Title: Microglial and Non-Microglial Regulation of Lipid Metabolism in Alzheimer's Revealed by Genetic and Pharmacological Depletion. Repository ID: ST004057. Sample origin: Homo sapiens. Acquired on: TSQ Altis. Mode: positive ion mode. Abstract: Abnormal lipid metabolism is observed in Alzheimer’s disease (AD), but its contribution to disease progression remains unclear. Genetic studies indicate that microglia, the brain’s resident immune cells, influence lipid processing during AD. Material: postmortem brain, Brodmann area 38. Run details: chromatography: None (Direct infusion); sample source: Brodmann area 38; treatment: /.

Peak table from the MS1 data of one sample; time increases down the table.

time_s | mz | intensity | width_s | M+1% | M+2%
322 | 882.6 | 2.7e5 | 26 | 88 | -
322 | 967.3 | 2.5e5 | 16 | - | -
322 | 998.9 | 2.1e5 | 25 | - | -
323 | 911.0 | 2.7e5 | 279 | - | -
323 | 980.5 | 2.7e5 | 17 | - | -
323 | 906.4 | 2.5e5 | 291 | - | -
323 | 983.3 | 1.9e5 | 14 | - | -
324 | 961.3 | 2.8e5 | 19 | - | -
324 | 952.2 | 2.7e5 | 16 | - | -
324 | 923.6 | 2.5e5 | 4 | - | -
324 | 907.3 | 2.4e5 | 34 | - | -
324 | 959.1 | 2.3e5 | 14 | - | -
324 | 995.3 | 2.3e5 | 9 | - | -
324 | 929.1 | 2.1e5 | 19 | - | -
325 | 943.6 | 2.7e5 | 18 | - | -
325 | 975.8 | 2.6e5 | 19 | - | -
325 | 823.0 | 2.5e5 | 8 | - | -
325 | 877.2 | 2.8e5 | 16 | - | -
325 | 616.4 | 2.8e5 | 6 | - | -
325 | 611.0 | 2.6e5 | 276 | - | -
326 | 911.9 | 2.7e5 | 12 | - | -
326 | 720.1 | 2.6e5 | 8 | - | -
326 | 875.8 | 2.5e5 | 309 | - | -
326 | 937.8 | 2.4e5 | 9 | - | -
327 | 986.8 | 2.8e5 | 41 | - | -
327 | 627.7 | 2.6e5 | 9 | - | -
328 | 891.1 | 2.7e5 | 18 | - | -
328 | 910.5 | 2.7e5 | 21 | - | -
328 | 634.9 | 2.7e5 | 6 | - | -
328 | 938.9 | 2.5e5 | 32 | - | -
329 | 876.6 | 2.4e5 | 7 | - | -
329 | 950.5 | 2.3e5 | 14 | - | -
329 | 648.5 | 2.8e5 | 9 | - | -
329 | 926.5 | 2.6e5 | 23 | - | -
329 | 838.1 | 2.6e5 | 22 | - | -
329 | 883.1 | 2.5e5 | 6 | - | -
330 | 608.7 | 2.7e5 | 16 | - | -
330 | 923.8 | 2.6e5 | 8 | - | -
330 | 916.9 | 2.5e5 | 11 | - | -
330 | 941.2 | 2.5e5 | 11 | - | -
330 | 997.3 | 2.3e5 | 8 | - | -
330 | 866.2 | 2.1e5 | 6 | - | -
331 | 872.9 | 2.8e5 | 14 | - | -
331 | 991.2 | 2.5e5 | 16 | - | -
331 | 865.3 | 2.3e5 | 5 | - | -
331 | 876.2 | 2.2e5 | 3 | - | -
332 | 954.8 | 2.5e5 | 23 | - | -
332 | 908.5 | 2.3e5 | 6 | - | -
332 | 949.4 | 2.2e5 | 27 | - | -
333 | 919.5 | 2.6e5 | 14 | - | -
333 | 955.3 | 2.5e5 | 9 | - | -
333 | 627.6 | 2.7e5 | 16 | - | -
334 | 610.2 | 2.6e5 | 13 | - | -
335 | 983.2 | 2.7e5 | 16 | - | -
336 | 658.4 | 2.8e5 | 22 | - | -
336 | 908.3 | 2.7e5 | 9 | - | -
336 | 959.0 | 2.3e5 | 11 | - | -
337 | 966.8 | 2.8e5 | 20 | 81 | -
337 | 850.0 | 2.8e5 | 5 | - | -
337 | 924.8 | 2.7e5 | 30 | - | -
337 | 875.8 | 2.7e5 | 6 | - | -
337 | 963.4 | 2.6e5 | 31 | - | -
337 | 919.1 | 2.3e5 | 10 | - | -
337 | 605.8 | 2.3e5 | 6 | - | -
337 | 988.3 | 1.7e5 | 7 | - | -
337 | 828.1 | 2.8e5 | 6 | - | -
337 | 944.4 | 2.7e5 | 11 | - | -
337 | 962.5 | 2.7e5 | 8 | - | -
337 | 981.7 | 2.5e5 | 9 | - | -
337 | 965.0 | 2.5e5 | 24 | - | -
337 | 932.3 | 2.5e5 | 10 | - | -
337 | 845.1 | 2.4e5 | 14 | - | -
337 | 956.5 | 2.4e5 | 22 | - | -
338 | 960.5 | 2.8e5 | 69 | - | -
338 | 933.8 | 2.8e5 | 6 | - | -
339 | 900.1 | 2.7e5 | 21 | - | -
339 | 921.4 | 2.6e5 | 4 | - | -
339 | 925.7 | 2.6e5 | 35 | - | -
340 | 882.1 | 2.8e5 | 18 | - | -
341 | 648.7 | 2.8e5 | 5 | - | -
341 | 873.8 | 2.7e5 | 30 | - | -
341 | 987.6 | 2.5e5 | 35 | - | -
341 | 872.6 | 2.4e5 | 18 | - | -
341 | 904.2 | 2.8e5 | 6 | - | -
341 | 908.7 | 2.7e5 | 12 | - | -
341 | 980.0 | 2.5e5 | 26 | - | -
341 | 980.9 | 2.5e5 | 28 | - | -
341 | 967.4 | 2.4e5 | 4 | - | -
341 | 939.4 | 2.2e5 | 14 | - | -
342 | 972.2 | 2.7e5 | 35 | - | -
343 | 888.5 | 2.8e5 | 18 | 84 | -
343 | 677.5 | 2.7e5 | 14 | - | -
343 | 952.4 | 2.7e5 | 5 | - | -
343 | 991.7 | 2.7e5 | 27 | - | -
343 | 926.1 | 2.5e5 | 10 | - | -
343 | 866.9 | 2.5e5 | 8 | - | -
343 | 950.5 | 2.4e5 | 12 | - | -
344 | 933.2 | 2.8e5 | 18 | - | -
344 | 882.8 | 2.6e5 | 13 | - | -
344 | 994.5 | 2.5e5 | 20 | 88 | -
345 | 920.3 | 2.1e5 | 7 | - | -
345 | 988.6 | 2.8e5 | 25 | - | -
345 | 898.1 | 2.8e5 | 4 | - | -
346 | 666.0 | 2.8e5 | 5 | - | -
346 | 923.3 | 2.5e5 | 23 | - | -
346 | 744.2 | 2.1e5 | 16 | - | -
346 | 940.1 | 2.1e5 | 4 | - | -
346 | 891.2 | 1.9e5 | 5 | - | -
347 | 937.4 | 2.8e5 | 50 | - | -
347 | 844.0 | 2.5e5 | 10 | - | -
347 | 956.2 | 2.3e5 | 18 | - | -
347 | 861.3 | 2.1e5 | 6 | - | -
347 | 863.1 | 1.3e5 | 4 | - | -
348 | 887.9 | 2.2e5 | 10 | - | -
349 | 857.3 | 2.8e5 | 5 | - | -
349 | 872.5 | 2.7e5 | 3 | - | -
349 | 945.1 | 2.6e5 | 7 | - | -
349 | 990.4 | 2.2e5 | 33 | - | -
349 | 941.4 | 2.6e5 | 6 | - | -
350 | 949.1 | 2.7e5 | 5 | - | -
350 | 981.5 | 2.5e5 | 16 | - | -
350 | 959.2 | 2.5e5 | 14 | - | -
351 | 939.7 | 2.6e5 | 14 | - | -
351 | 968.1 | 2.5e5 | 13 | - | -
351 | 971.0 | 2.4e5 | 20 | - | -
351 | 663.0 | 2.2e5 | 7 | - | -
352 | 868.8 | 2.7e5 | 22 | - | -
352 | 862.1 | 2.5e5 | 5 | - | -
352 | 992.9 | 2.4e5 | 23 | - | -
352 | 643.9 | 2.4e5 | 6 | - | -
353 | 982.0 | 2.8e5 | 14 | - | -
353 | 934.4 | 2.5e5 | 7 | - | -
354 | 858.3 | 2.6e5 | 5 | - | -
354 | 650.6 | 2.5e5 | 10 | - | -
354 | 953.2 | 2.4e5 | 18 | - | -
354 | 988.1 | 2.4e5 | 5 | - | -
354 | 949.6 | 2.3e5 | 6 | - | -
354 | 969.5 | 2.8e5 | 22 | - | -
354 | 628.2 | 2.2e5 | 5 | - | -
355 | 941.9 | 2.8e5 | 19 | - | -
356 | 643.6 | 2.8e5 | 20 | - | -
356 | 619.5 | 2.8e5 | 20 | - | -
356 | 935.3 | 2.7e5 | 18 | - | -
357 | 975.4 | 2.6e5 | 18 | - | -
358 | 912.1 | 2.7e5 | 17 | - | -
358 | 922.3 | 2.6e5 | 9 | - | -
358 | 938.7 | 2.4e5 | 25 | - | -
358 | 998.3 | 2.3e5 | 17 | - | -
358 | 667.8 | 2.6e5 | 6 | - | -
359 | 925.0 | 2.8e5 | 33 | - | -
359 | 989.4 | 2.5e5 | 10 | 84 | -
359 | 854.9 | 2.5e5 | 7 | - | -
360 | 856.0 | 2.7e5 | 4 | - | -
360 | 866.3 | 2.6e5 | 13 | - | -
360 | 608.5 | 2.4e5 | 14 | - | -
361 | 972.8 | 2.8e5 | 18 | - | -
361 | 707.2 | 2.8e5 | 16 | - | -
361 | 888.9 | 2.3e5 | 18 | - | -
361 | 871.0 | 2.1e5 | 10 | - | -
362 | 986.4 | 2.8e5 | 14 | 99 | -
362 | 602.5 | 2.7e5 | 18 | - | -
362 | 995.0 | 2.3e5 | 10 | - | -
362 | 881.2 | 1.6e5 | 6 | - | -
362 | 984.0 | 1.3e5 | 7 | - | -
362 | 954.5 | 2.7e5 | 5 | 94 | -
362 | 698.0 | 2.5e5 | 7 | - | -
362 | 918.2 | 2.4e5 | 12 | - | -
362 | 904.2 | 2.0e5 | 13 | - | -
363 | 951.5 | 2.8e5 | 38 | - | -
363 | 716.7 | 2.7e5 | 16 | - | -
363 | 955.7 | 2.6e5 | 10 | - | -
364 | 968.7 | 2.4e5 | 9 | - | -
364 | 979.9 | 2.1e5 | 6 | - | -
365 | 922.7 | 2.8e5 | 35 | - | -
365 | 872.8 | 2.7e5 | 15 | - | -
365 | 628.4 | 2.5e5 | 21 | - | -
366 | 984.9 | 2.7e5 | 56 | - | -
366 | 970.1 | 2.6e5 | 67 | - | -
366 | 684.8 | 2.8e5 | 10 | - | -
366 | 954.9 | 2.5e5 | 17 | - | -
366 | 717.8 | 2.4e5 | 6 | - | -
366 | 995.4 | 2.2e5 | 18 | - | -
367 | 672.1 | 2.8e5 | 22 | - | -
367 | 863.8 | 2.4e5 | 5 | - | -
368 | 880.1 | 2.7e5 | 13 | - | -
368 | 941.4 | 2.6e5 | 30 | - | -
368 | 888.6 | 2.3e5 | 6 | - | -
369 | 954.0 | 2.7e5 | 7 | - | -
369 | 601.7 | 2.4e5 | 5 | - | -
370 | 638.2 | 2.8e5 | 22 | - | -
370 | 865.1 | 2.6e5 | 17 | - | -
370 | 942.2 | 2.4e5 | 6 | - | -
371 | 641.6 | 2.8e5 | 22 | - | -
371 | 806.1 | 2.8e5 | 6 | - | -
371 | 902.1 | 2.4e5 | 6 | - | -
371 | 881.1 | 2.3e5 | 24 | - | -
372 | 923.2 | 2.4e5 | 10 | - | -
373 | 997.3 | 2.8e5 | 45 | - | -
373 | 978.1 | 2.7e5 | 16 | - | -
373 | 973.1 | 2.5e5 | 34 | - | -
373 | 959.6 | 2.5e5 | 18 | - | -
373 | 893.7 | 2.3e5 | 23 | - | -
373 | 879.2 | 2.3e5 | 10 | - | -
374 | 648.8 | 2.6e5 | 13 | - | -
374 | 727.7 | 2.8e5 | 6 | - | -
374 | 983.6 | 2.5e5 | 25 | - | -
374 | 925.3 | 2.5e5 | 8 | - | -
374 | 998.8 | 2.2e5 | 33 | - | -
375 | 886.0 | 2.7e5 | 14 | - | -
375 | 988.3 | 2.3e5 | 5 | - | -
375 | 888.2 | 2.3e5 | 8 | - | -
375 | 977.3 | 2.3e5 | 6 | - | -
376 | 623.9 | 2.7e5 | 8 | - | -
376 | 983.5 | 2.4e5 | 27 | - | -
377 | 892.4 | 2.8e5 | 33 | - | -
377 | 887.5 | 2.8e5 | 51 | - | -
377 | 994.8 | 2.5e5 | 10 | - | -
377 | 608.5 | 2.2e5 | 4 | - | -
377 | 939.0 | 1.8e5 | 7 | - | -
378 | 905.5 | 2.7e5 | 22 | - | -
378 | 973.7 | 2.7e5 | 42 | - | -
378 | 940.0 | 2.5e5 | 6 | - | -
378 | 976.9 | 2.3e5 | 11 | - | -
378 | 940.5 | 2.8e5 | 44 | - | -
378 | 658.2 | 2.6e5 | 11 | - | -
379 | 939.4 | 2.7e5 | 30 | - | -
379 | 987.4 | 2.6e5 | 11 | - | -
379 | 983.0 | 1.7e5 | 11 | - | -
380 | 855.8 | 2.8e5 | 26 | - | -
380 | 906.5 | 2.7e5 | 38 | - | -
380 | 895.7 | 2.4e5 | 14 | - | -
381 | 936.4 | 2.7e5 | 18 | - | -
381 | 955.7 | 2.5e5 | 13 | - | -
381 | 964.8 | 2.5e5 | 14 | - | -
382 | 951.9 | 2.8e5 | 22 | 93 | -
382 | 918.9 | 2.7e5 | 5 | - | -
382 | 642.0 | 2.7e5 | 19 | - | -
382 | 879.1 | 2.7e5 | 6 | - | -
382 | 934.0 | 2.5e5 | 8 | - | -
382 | 923.6 | 2.4e5 | 14 | - | -
383 | 621.9 | 2.6e5 | 7 | - | -
383 | 992.3 | 2.4e5 | 40 | - | -
384 | 886.7 | 2.8e5 | 26 | - | -
384 | 908.7 | 2.7e5 | 7 | - | -
384 | 844.0 | 2.7e5 | 7 | - | -
384 | 614.0 | 2.6e5 | 11 | - | -
384 | 867.3 | 2.6e5 | 19 | - | -
384 | 882.0 | 2.5e5 | 20 | - | -
384 | 822.1 | 2.4e5 | 4 | - | -
384 | 990.6 | 2.1e5 | 4 | - | -
384 | 939.7 | 1.9e5 | 4 | - | -
385 | 910.1 | 2.7e5 | 8 | - | -
385 | 941.8 | 2.5e5 | 18 | - | -
385 | 932.3 | 2.4e5 | 7 | - | -
386 | 891.3 | 2.2e5 | 14 | - | -
386 | 871.2 | 2.8e5 | 6 | - | -
386 | 990.9 | 2.8e5 | 33 | - | -
386 | 906.7 | 2.1e5 | 10 | - | -
387 | 923.9 | 2.8e5 | 14 | - | -
387 | 872.1 | 2.6e5 | 10 | - | -
387 | 697.9 | 2.3e5 | 3 | - | -
389 | 984.3 | 2.7e5 | 15 | - | -
389 | 997.5 | 2.7e5 | 13 | - | -
389 | 896.0 | 2.6e5 | 12 | - | -
389 | 923.1 | 2.4e5 | 10 | - | -
389 | 986.9 | 1.9e5 | 11 | - | -
390 | 958.6 | 2.8e5 | 45 | - | -
390 | 715.1 | 2.7e5 | 8 | - | -
390 | 938.8 | 2.7e5 | 10 | - | -
390 | 860.2 | 2.8e5 | 9 | - | -
390 | 956.2 | 2.7e5 | 23 | - | -
390 | 893.9 | 2.6e5 | 19 | - | -
390 | 628.0 | 2.3e5 | 30 | - | -
391 | 963.4 | 2.8e5 | 33 | - | -
391 | 965.7 | 2.6e5 | 16 | - | -
391 | 600.8 | 2.5e5 | 4 | - | -
392 | 933.7 | 2.8e5 | 75 | - | -
392 | 969.6 | 2.6e5 | 28 | - | -
392 | 990.6 | 2.4e5 | 10 | - | -
392 | 864.3 | 2.4e5 | 9 | - | -
393 | 920.3 | 2.5e5 | 38 | - | -
394 | 611.5 | 2.7e5 | 10 | - | -
394 | 991.7 | 2.7e5 | 50 | - | -
394 | 602.8 | 2.5e5 | 14 | - | -
394 | 671.9 | 2.8e5 | 12 | - | -
394 | 952.4 | 2.8e5 | 16 | - | -
394 | 912.0 | 2.7e5 | 10 | - | -
394 | 875.2 | 2.6e5 | 22 | - | -
394 | 881.1 | 2.6e5 | 16 | - | -
394 | 941.3 | 2.4e5 | 6 | - | -
395 | 633.3 | 2.8e5 | 10 | - | -
395 | 610.0 | 2.6e5 | 8 | - | -
395 | 982.9 | 2.2e5 | 12 | - | -
396 | 976.1 | 2.3e5 | 13 | - | -
397 | 995.6 | 2.7e5 | 20 | - | -
397 | 922.0 | 2.7e5 | 6 | - | -
397 | 988.9 | 2.4e5 | 4 | - | -
397 | 994.6 | 2.4e5 | 18 | - | -
397 | 678.8 | 2.3e5 | 5 | - | -
397 | 858.0 | 2.2e5 | 9 | - | -
397 | 919.4 | 2.2e5 | 15 | - | -
398 | 868.2 | 2.5e5 | 6 | - | -
398 | 887.2 | 2.5e5 | 5 | - | -
398 | 888.0 | 2.4e5 | 14 | - | -
398 | 806.0 | 2.4e5 | 5 | - | -
398 | 622.1 | 2.4e5 | 6 | - | -
398 | 973.6 | 2.8e5 | 26 | - | -
398 | 980.1 | 2.2e5 | 30 | - | -
399 | 971.8 | 2.8e5 | 27 | - | -
399 | 966.2 | 2.8e5 | 14 | - | -
399 | 842.0 | 2.5e5 | 6 | - | -
399 | 921.2 | 2.2e5 | 8 | - | -
400 | 943.2 | 2.7e5 | 23 | - | -
400 | 954.6 | 2.7e5 | 29 | - | -
400 | 995.0 | 2.6e5 | 27 | - | -
400 | 951.7 | 2.6e5 | 12 | - | -
400 | 990.1 | 2.4e5 | 8 | - | -
401 | 961.0 | 2.4e5 | 8 | - | -
401 | 923.5 | 2.3e5 | 14 | - | -
401 | 968.0 | 2.2e5 | 12 | - | -
401 | 855.1 | 2.1e5 | 14 | - | -
402 | 938.7 | 2.7e5 | 10 | - | -
402 | 986.2 | 2.5e5 | 12 | - | -
402 | 959.3 | 2.7e5 | 32 | - | -
402 | 932.9 | 2.5e5 | 6 | - | -
402 | 989.8 | 2.0e5 | 6 | - | -
403 | 907.6 | 2.8e5 | 14 | - | -
403 | 889.7 | 2.7e5 | 18 | - | -
403 | 967.3 | 2.4e5 | 6 | - | -
404 | 940.0 | 2.5e5 | 18 | - | -
404 | 836.5 | 2.2e5 | 6 | - | -
405 | 990.6 | 2.4e5 | 6 | - | -
406 | 604.2 | 2.6e5 | 8 | - | -
406 | 877.9 | 2.8e5 | 15 | - | -
406 | 937.7 | 2.7e5 | 6 | - | -
406 | 862.2 | 2.5e5 | 6 | - | -
406 | 880.8 | 2.3e5 | 8 | - | -
406 | 844.0 | 1.9e5 | 6 | - | -
407 | 904.1 | 2.8e5 | 10 | - | -
407 | 938.2 | 2.7e5 | 34 | 90 | -
407 | 975.8 | 2.5e5 | 64 | - | -
407 | 982.1 | 2.5e5 | 10 | - | -
408 | 993.3 | 2.6e5 | 10 | - | -
409 | 608.7 | 2.7e5 | 8 | - | -
409 | 876.2 | 2.2e5 | 3 | - | -
410 | 839.0 | 2.3e5 | 10 | - | -
410 | 951.2 | 2.0e5 | 6 | - | -
410 | 601.9 | 2.0e5 | 6 | - | -
410 | 864.2 | 1.9e5 | 6 | - | -
410 | 643.9 | 2.6e5 | 5 | - | -
410 | 983.1 | 2.4e5 | 9 | - | -
410 | 949.2 | 2.1e5 | 10 | - | -
411 | 936.0 | 2.4e5 | 6 | - | -
412 | 964.6 | 2.4e5 | 7 | - | -
413 | 726.1 | 2.8e5 | 14 | - | -
413 | 976.9 | 2.5e5 | 7 | - | -
414 | 893.9 | 2.6e5 | 10 | - | -
416 | 919.2 | 2.5e5 | 11 | - | -
